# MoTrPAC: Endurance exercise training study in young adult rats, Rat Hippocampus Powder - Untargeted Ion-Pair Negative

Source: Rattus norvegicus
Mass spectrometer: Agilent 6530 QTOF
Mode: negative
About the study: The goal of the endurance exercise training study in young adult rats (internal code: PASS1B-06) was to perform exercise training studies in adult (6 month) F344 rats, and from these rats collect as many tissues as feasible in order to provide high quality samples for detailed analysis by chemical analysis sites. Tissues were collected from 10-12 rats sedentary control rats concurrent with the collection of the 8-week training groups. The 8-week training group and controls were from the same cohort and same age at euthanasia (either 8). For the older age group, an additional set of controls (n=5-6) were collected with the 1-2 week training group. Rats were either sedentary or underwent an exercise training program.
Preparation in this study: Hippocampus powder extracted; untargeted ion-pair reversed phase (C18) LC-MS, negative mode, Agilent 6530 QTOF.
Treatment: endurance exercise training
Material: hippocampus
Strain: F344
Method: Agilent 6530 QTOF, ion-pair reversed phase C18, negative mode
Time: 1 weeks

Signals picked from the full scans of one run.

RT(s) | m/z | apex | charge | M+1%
482 | 348.062 | 2.3e3 | - | -
482 | 770.016 | 1.9e3 | - | -
482 | 541.984 | 1.4e3 | - | -
482 | 1141.023 | 1.0e3 | - | -
485 | 384.033 | 2.9e3 | - | -
485 | 826.051 | 2.4e3 | 1 | 36
485 | 763.061 | 2.1e3 | - | -
485 | 432.018 | 2.0e3 | - | -
485 | 1126.116 | 1.9e3 | - | -
485 | 1148.102 | 1.8e3 | - | -
485 | 460.019 | 1.7e3 | - | -
485 | 1196.079 | 1.3e3 | - | -
485 | 791.055 | 1.2e3 | - | -
485 | 532.005 | 1.2e3 | - | -
485 | 323.029 | 1.2e3 | - | -
485 | 542.021 | 1.2e3 | - | -
485 | 469.016 | 1.1e3 | - | -
486 | 867.046 | 2.1e3 | - | -
486 | 749.095 | 2.0e3 | - | -
486 | 911.028 | 1.3e3 | - | -
486 | 446.965 | 1.0e3 | - | -
487 | 917.052 | 2.0e3 | - | -
487 | 848.037 | 1.7e3 | - | -
487 | 955.970 | 1.1e3 | - | -
488 | 699.073 | 1.2e3 | - | -
489 | 116.929 | 1.4e3 | - | -
490 | 161.914 | 1.2e3 | - | -
490 | 1051.947 | 1.1e3 | - | -
492 | 505.000 | 1.2e3 | - | -
492 | 422.999 | 1.0e3 | - | -
493 | 983.994 | 3.7e3 | - | -
493 | 507.974 | 1.2e3 | - | -
495 | 611.144 | 1.0e3 | - | -
498 | 134.047 | 1.4e3 | - | -
498 | 587.002 | 1.1e3 | - | -
502 | 434.070 | 1.5e3 | - | -
505 | 130.945 | 2.0e3 | - | -
507 | 59.015 | 4.0e3 | - | -
508 | 1040.039 | 1.2e3 | - | -
509 | 1100.115 | 4.6e3 | 1 | 50
